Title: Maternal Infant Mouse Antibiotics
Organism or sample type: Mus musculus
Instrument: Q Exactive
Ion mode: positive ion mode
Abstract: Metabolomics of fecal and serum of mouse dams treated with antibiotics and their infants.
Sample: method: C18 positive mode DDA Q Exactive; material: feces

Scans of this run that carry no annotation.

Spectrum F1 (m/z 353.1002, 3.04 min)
m/z 81.070, Int. 40
m/z 85.065, Int. 14
m/z 86.097, Int. 16
m/z 93.070, Int. 16
m/z 95.049, Int. 16
m/z 95.086, Int. 29
m/z 107.086, Int. 29
m/z 109.101, Int. 34
m/z 111.081, Int. 20
m/z 119.086, Int. 16
m/z 120.081, Int. 29
m/z 121.101, Int. 23
m/z 123.117, Int. 22
m/z 133.101, Int. 14
m/z 135.081, Int. 17
m/z 137.096, Int. 18
m/z 145.029, Int. 18
m/z 145.102, Int. 16
m/z 177.055, Int. 24
m/z 316.227, Int. 38
m/z 334.238, Int. 28
m/z 353.100, Int. 100

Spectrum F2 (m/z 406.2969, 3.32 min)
m/z 81.070, Int. 30
m/z 86.097, Int. 18
m/z 93.070, Int. 19
m/z 95.086, Int. 24
m/z 97.065, Int. 13
m/z 105.070, Int. 16
m/z 107.086, Int. 21
m/z 109.101, Int. 20
m/z 119.086, Int. 17
m/z 120.081, Int. 14
m/z 121.101, Int. 21
m/z 123.117, Int. 13
m/z 126.022, Int. 18
m/z 133.101, Int. 19
m/z 135.117, Int. 20
m/z 145.101, Int. 12
m/z 147.117, Int. 13
m/z 159.117, Int. 17
m/z 246.113, Int. 29
m/z 247.116, Int. 14
m/z 275.201, Int. 22
m/z 406.296, Int. 100

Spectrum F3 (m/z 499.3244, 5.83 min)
m/z 59.995, Int. 2
m/z 62.030, Int. 2
m/z 75.974, Int. 2
m/z 80.071, Int. 2
m/z 81.070, Int. 4
m/z 97.065, Int. 2
m/z 97.101, Int. 3
m/z 107.086, Int. 2
m/z 109.101, Int. 4
m/z 122.166, Int. 2
m/z 155.011, Int. 4
m/z 158.964, Int. 2
m/z 166.086, Int. 6
m/z 166.094, Int. 2
m/z 167.107, Int. 2
m/z 208.097, Int. 6
m/z 226.952, Int. 5
m/z 302.830, Int. 2
m/z 330.300, Int. 2
m/z 337.272, Int. 4
m/z 473.246, Int. 2
m/z 499.325, Int. 100

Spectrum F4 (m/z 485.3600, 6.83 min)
m/z 67.055, Int. 5
m/z 69.070, Int. 6
m/z 81.070, Int. 11
m/z 83.086, Int. 6
m/z 85.010, Int. 6
m/z 86.097, Int. 8
m/z 93.070, Int. 7
m/z 95.086, Int. 6
m/z 97.065, Int. 5
m/z 105.070, Int. 6
m/z 109.101, Int. 10
m/z 110.101, Int. 5
m/z 115.037, Int. 14
m/z 119.977, Int. 5
m/z 121.101, Int. 5
m/z 123.042, Int. 6
m/z 133.101, Int. 6
m/z 151.917, Int. 5
m/z 218.079, Int. 6
m/z 272.193, Int. 6
m/z 323.168, Int. 7
m/z 485.359, Int. 100
